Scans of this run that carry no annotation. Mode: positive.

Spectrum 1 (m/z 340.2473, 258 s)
#m/z	I(rel)
57.0735	6
87.0454	4
88.1143	5
159.9094	3
207.1261	4
211.0990	47
220.0560	4
257.9632	4
340.2512	100

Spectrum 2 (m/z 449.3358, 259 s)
#m/z	I(rel)
59.0639	29
350.3441	9
449.3358	100

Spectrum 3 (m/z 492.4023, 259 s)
#m/z	I(rel)
60.0810	3
88.1133	4
100.1133	5
102.1288	100
307.1129	5
363.1747	5
419.2422	7
475.2954	12
492.4040	62

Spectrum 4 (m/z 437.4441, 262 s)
#m/z	I(rel)
83.0849	3
88.1134	32
100.1123	21
149.0224	65
150.0274	28
167.0328	10
168.0382	4
256.9650	25
280.1598	7
316.9840	4
350.3374	5
377.2646	4
377.2831	12
391.2787	11
392.2880	100
437.4470	81

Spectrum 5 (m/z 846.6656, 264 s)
#m/z	I(rel)
307.2626	47
381.3098	3
413.2697	2
425.3329	3
531.3521	4
531.3882	37
811.5926	5
811.6353	11
825.5554	3
829.6247	33
829.6667	12
829.7357	2
846.6672	100

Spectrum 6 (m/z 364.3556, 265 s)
#m/z	I(rel)
100.1164	3
149.1331	3
243.9971	3
281.2000	4
364.3603	100

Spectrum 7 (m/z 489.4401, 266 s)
#m/z	I(rel)
57.0726	1
123.1151	2
123.1251	1
133.0827	1
160.9828	1
166.0965	2
204.9833	5
317.1027	3
317.1100	1
350.3130	5
360.2152	2
416.3460	3
416.3614	5
429.3331	4
472.3315	4
472.3545	3
489.4407	100

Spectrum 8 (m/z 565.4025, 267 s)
#m/z	I(rel)
155.0888	4
283.2023	4
361.2540	8
419.3035	10
427.3147	7
505.3031	11
521.2461	5
565.4013	100

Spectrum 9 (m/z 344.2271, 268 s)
#m/z	I(rel)
98.9845	34
174.9935	30
233.0432	7
251.0006	38
251.0419	10
327.0092	61
327.0797	100
327.2036	6
344.2274	22

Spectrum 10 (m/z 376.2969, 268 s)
#m/z	I(rel)
88.1123	5
256.9616	18
376.2944	100

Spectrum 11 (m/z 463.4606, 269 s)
#m/z	I(rel)
88.1163	9
123.1192	3
179.9953	2
248.0639	3
364.3515	8
390.3738	6
428.2491	35
446.4521	18
463.4608	100

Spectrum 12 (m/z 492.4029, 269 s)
#m/z	I(rel)
88.1142	3
100.1142	3
102.1289	100
363.1714	9
376.2931	3
419.2347	4
439.2799	10
475.2809	8
475.3104	5
492.4018	58

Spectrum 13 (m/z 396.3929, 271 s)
#m/z	I(rel)
59.0635	77
117.0699	15
184.1701	7
292.2706	16
379.3192	3
379.3508	10
396.3938	100

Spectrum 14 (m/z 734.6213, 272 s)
#m/z	I(rel)
173.0415	7
285.1700	14
396.2961	9
397.2920	100
734.6299	53

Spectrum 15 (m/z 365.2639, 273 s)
#m/z	I(rel)
84.0790	1
138.9492	2
172.9839	3
196.9951	4
203.0417	4
203.0573	2
243.0984	3
244.9146	7
244.9682	3
260.9002	2
264.1636	5
278.1774	5
282.1534	10
305.1971	5
321.2349	10
365.2625	100

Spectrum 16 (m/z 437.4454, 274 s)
#m/z	I(rel)
88.1134	25
100.1133	43
113.1316	5
149.0254	36
150.0290	15
167.0403	7
256.9638	13
261.0488	6
279.1670	4
294.1835	4
336.1988	5
350.2198	7
350.3480	2
377.0971	6
377.1601	5
377.2918	19
391.2776	11
392.2867	42
420.3150	9
437.4462	100

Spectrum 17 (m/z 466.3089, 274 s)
#m/z	I(rel)
119.0868	14
283.9005	7
293.1930	23
301.9008	3
371.2363	58
466.3076	100

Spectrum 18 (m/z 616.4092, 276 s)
#m/z	I(rel)
59.0618	10
498.1518	19
529.3396	9
557.1641	90
572.8505	7
614.1979	5
616.4094	100

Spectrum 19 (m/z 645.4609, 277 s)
#m/z	I(rel)
88.1128	45
89.0653	7
133.0872	14
134.0892	18
387.3009	39
459.2758	8
460.2866	25
487.3258	9
489.3360	61
490.3363	26
508.3518	53
585.2859	48
591.3251	19
628.4218	49
645.4614	100

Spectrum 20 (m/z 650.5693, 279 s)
#m/z	I(rel)
88.1143	16
259.0793	11
414.2626	4
563.3948	9
563.4146	13
563.4970	4
567.1935	9
650.5737	100

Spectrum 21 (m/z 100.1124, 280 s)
#m/z	I(rel)
55.0575	95
58.0690	5
82.0663	3
83.0879	78
100.1153	100

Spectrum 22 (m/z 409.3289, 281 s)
#m/z	I(rel)
71.0853	5
121.0300	8
149.0229	100
150.0281	46
165.0927	5
167.0315	15
279.1516	3
280.1624	10
349.0005	4
349.0453	4
392.2738	19
392.2929	80
409.3251	4

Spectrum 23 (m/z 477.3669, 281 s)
#m/z	I(rel)
59.0651	27
84.0840	1
102.1255	4
181.0780	7
256.9608	6
477.3686	100

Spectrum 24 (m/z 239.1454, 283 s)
#m/z	I(rel)
105.0371	18
110.0293	72
127.0500	100
138.0238	83
152.0758	88
163.0758	68
197.0889	25

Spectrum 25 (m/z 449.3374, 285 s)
#m/z	I(rel)
59.0638	44
350.3448	8
449.3348	100

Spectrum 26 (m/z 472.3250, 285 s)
#m/z	I(rel)
133.0851	6
233.1894	5
315.1721	47
472.3215	100

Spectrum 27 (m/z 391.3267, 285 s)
#m/z	I(rel)
149.0232	100
167.0333	11
279.1584	7

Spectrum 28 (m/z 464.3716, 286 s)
#m/z	I(rel)
74.0994	28
391.2812	2
428.3680	2
431.0828	14
464.3724	100

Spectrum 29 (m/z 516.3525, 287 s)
#m/z	I(rel)
89.0664	2
133.0898	4
147.0836	3
209.1149	5
359.2032	10
359.2121	10
442.3606	3
443.3675	17
471.3575	10
516.3475	100

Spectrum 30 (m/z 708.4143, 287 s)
#m/z	I(rel)
88.1133	18
317.2123	16
318.2136	3
413.2851	9
414.2712	5
503.4583	14
517.4564	10
517.4834	22
593.4999	4
708.4163	100

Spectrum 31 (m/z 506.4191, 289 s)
#m/z	I(rel)
88.1133	60
123.1162	5
124.1201	5
366.3357	4
367.3362	12
432.3845	10
433.3839	31
504.8646	2
506.4217	100

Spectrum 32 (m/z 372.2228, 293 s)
#m/z	I(rel)
73.0269	5
89.0590	8
97.1037	2
133.0847	35
239.2349	14
327.2111	32
355.1071	40
355.1851	25
355.2028	58
372.2226	100

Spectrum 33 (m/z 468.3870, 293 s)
#m/z	I(rel)
88.1142	13
133.0874	7
177.1124	21
283.1747	100
347.8896	21
451.3637	16

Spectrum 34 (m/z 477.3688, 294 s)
#m/z	I(rel)
59.0639	7
59.0676	1
59.0738	4
312.9994	9
334.1879	6
477.3645	100

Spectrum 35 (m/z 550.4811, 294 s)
#m/z	I(rel)
88.1138	23
132.1395	5
317.1086	16
318.1128	31
413.2648	12
490.1816	7
490.2538	100
490.2924	10
533.3354	3
533.3762	14

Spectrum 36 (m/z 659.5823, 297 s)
#m/z	I(rel)
100.1151	6
102.1293	13
599.2979	2
659.5906	100

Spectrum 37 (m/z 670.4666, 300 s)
#m/z	I(rel)
105.0715	4
109.1019	2
119.0875	11
135.0799	6
239.2350	9
279.0899	2
367.2929	4
385.2921	32
501.3571	16
505.3465	2
519.3502	8
519.3717	33
533.3386	3
608.2983	4
610.2696	3
625.3795	5
625.4050	12
653.4386	51
653.4877	2
670.4626	100

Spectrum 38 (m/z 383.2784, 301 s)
#m/z	I(rel)
59.0587	12
88.1108	10
121.0623	23
127.0837	8
130.9320	100
143.1088	8
172.9771	16
172.9841	17
174.9232	32
190.9917	10
218.9145	16
218.9569	21
234.9849	13
256.9650	22
262.8790	9
271.1516	9
278.9686	38
280.9594	12
304.8492	12
322.9228	9
322.9578	35
322.9916	88
323.2260	31
338.9956	23
339.0071	13
339.0429	26
357.0154	13
383.2834	14

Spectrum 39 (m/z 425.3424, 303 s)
#m/z	I(rel)
59.0629	69
88.1107	22
88.1203	22
215.0291	19
216.9670	34
239.1469	59
244.9199	100
259.0215	12
284.3077	52
324.1873	41
366.3740	15
407.2559	31

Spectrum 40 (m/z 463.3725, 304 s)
#m/z	I(rel)
88.1133	6
95.0888	1
137.0573	3
282.8994	3
342.0202	8
342.9740	2
380.1618	5
402.9648	4
430.0845	1
431.3763	4
446.1208	11
463.3723	100

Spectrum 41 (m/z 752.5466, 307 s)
#m/z	I(rel)
100.1137	10
184.0692	5
361.2284	5
362.2310	7
385.3049	4
501.3638	6
519.3765	7
579.5468	3
648.2693	4
653.4436	4
671.2440	5
692.2678	6
752.5374	100

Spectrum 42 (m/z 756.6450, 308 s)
#m/z	I(rel)
149.0279	17
184.0757	9
279.1622	14
284.2976	4
366.2027	9
366.3722	100
391.2829	39
515.4619	6
516.4717	11
517.4569	24
518.4663	46
518.4913	13
519.4849	11
639.4544	33
698.5242	78
756.6520	36

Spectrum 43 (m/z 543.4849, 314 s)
#m/z	I(rel)
59.0640	1
123.1146	1
159.1121	1
196.9768	1
225.0054	1
226.0051	3
226.0139	2
235.0314	1
236.0213	1
404.3685	1
423.1449	1
470.3967	12
478.2867	2
508.3122	1
508.3318	6
508.3587	1
543.4854	100

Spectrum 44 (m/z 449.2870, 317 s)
#m/z	I(rel)
59.0641	100
350.3586	4
449.2899	98

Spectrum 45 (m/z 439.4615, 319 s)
#m/z	I(rel)
81.0733	8
82.0708	6
83.0892	6
88.1146	100
100.1142	34
123.1151	5
149.0212	14
214.9560	24
254.1451	4
273.2548	12
279.1506	8
319.1943	8
352.3480	62
379.3069	18
394.2903	9
422.3604	5
439.4573	99

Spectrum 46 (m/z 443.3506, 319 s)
#m/z	I(rel)
88.1189	33
102.1288	10
139.0731	21
172.9811	31
216.9464	26
236.9367	27
249.2235	9
257.0051	47
322.9823	18
338.9931	38
339.0132	100

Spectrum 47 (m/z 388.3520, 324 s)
#m/z	I(rel)
71.0877	2
88.1148	7
89.0574	6
95.0839	3
101.0649	4
111.0450	4
129.0513	3
129.0607	7
133.0828	10
147.0669	4
177.1106	6
241.1854	11
267.2672	46
284.2921	63
305.1564	5
328.0821	14
344.3109	23
371.2259	29
371.2403	7
371.3043	7
371.3266	4
388.3559	100

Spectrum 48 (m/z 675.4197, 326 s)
#m/z	I(rel)
184.0770	10
615.1879	2
615.3087	3
617.1754	13
675.4232	100

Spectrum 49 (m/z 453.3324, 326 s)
#m/z	I(rel)
88.1095	11
102.1317	3
187.0386	23
453.3363	100

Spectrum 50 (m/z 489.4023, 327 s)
#m/z	I(rel)
59.0623	10
278.2223	7
317.1104	21
472.3248	5
472.3518	10
489.4005	100

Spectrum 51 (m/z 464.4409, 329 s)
#m/z	I(rel)
74.0952	6
85.0999	7
149.0231	4
159.1092	4
163.1149	4
165.0904	12
175.1095	7
264.2796	7
339.3601	4
429.3421	5
429.3728	100
446.3729	5
447.3506	12
447.3691	5

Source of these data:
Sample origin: Homo sapiens
Sample: treatment: one hour after acute exercise; method: QTOF positive mode; material: subcutaneous adipose tissue
Title: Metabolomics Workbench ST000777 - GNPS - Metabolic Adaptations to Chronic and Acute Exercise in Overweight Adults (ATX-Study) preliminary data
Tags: Metabolomics Workbench, ST000777, MS analysis
Accession: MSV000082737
